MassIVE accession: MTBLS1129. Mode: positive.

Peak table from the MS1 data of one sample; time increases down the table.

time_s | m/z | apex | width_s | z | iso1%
188 | 218.974 | 3.9e3 | 2 | - | -
188 | 696.433 | 3.9e3 | 2 | - | -
188 | 602.713 | 3.8e3 | 2 | - | -
188 | 753.398 | 3.5e3 | 3 | - | -
189 | 713.420 | 9.2e3 | 2 | - | -
189 | 752.638 | 7.1e3 | 2 | 2 | 74
189 | 713.685 | 6.9e3 | 2 | 3 | 107
189 | 602.310 | 5.7e3 | 2 | - | -
189 | 752.381 | 5.2e3 | 2 | 1 | 52
189 | 357.215 | 4.5e3 | 2 | - | -
189 | 602.113 | 3.4e3 | 2 | - | -
189 | 602.318 | 5.5e3 | 3 | - | -
189 | 229.142 | 1.3e4 | 7 | 1 | 14
189 | 559.345 | 1.2e4 | 2 | 1 | 25
189 | 237.002 | 4.7e3 | 2 | - | -
189 | 299.149 | 3.5e3 | 2 | - | -
189 | 301.074 | 3.3e3 | 48 | - | -
189 | 622.326 | 3.2e3 | 2 | - | -
190 | 217.107 | 8.2e3 | 3 | - | -
190 | 840.447 | 7.6e3 | 2 | 1 | 41
190 | 439.702 | 6.0e3 | 2 | 2 | 48
190 | 173.081 | 4.3e3 | 3 | - | -
190 | 293.470 | 3.8e3 | 2 | - | -
190 | 358.712 | 8.2e3 | 2 | 2 | 35
190 | 460.255 | 5.8e3 | 2 | - | -
190 | 394.198 | 3.4e3 | 3 | - | -
190 | 204.106 | 1.2e4 | 2 | - | -
190 | 282.903 | 3.2e3 | 3 | - | -
191 | 279.096 | 7.3e3 | 2 | 1 | 23
191 | 521.807 | 4.9e3 | 2 | 2 | 56
192 | 188.070 | 4.3e3 | 4 | - | -
192 | 503.540 | 4.3e3 | 2 | 2 | 88
192 | 799.058 | 3.4e3 | 2 | 2 | 60
193 | 503.787 | 5.9e3 | 2 | - | -
193 | 185.116 | 4.2e3 | 4 | - | -
193 | 913.351 | 4.0e3 | 2 | - | -
193 | 799.318 | 3.5e3 | 2 | - | -
193 | 452.225 | 3.4e3 | 2 | - | -
193 | 772.420 | 4.3e3 | 3 | - | -
193 | 126.991 | 4.3e3 | 3 | - | -
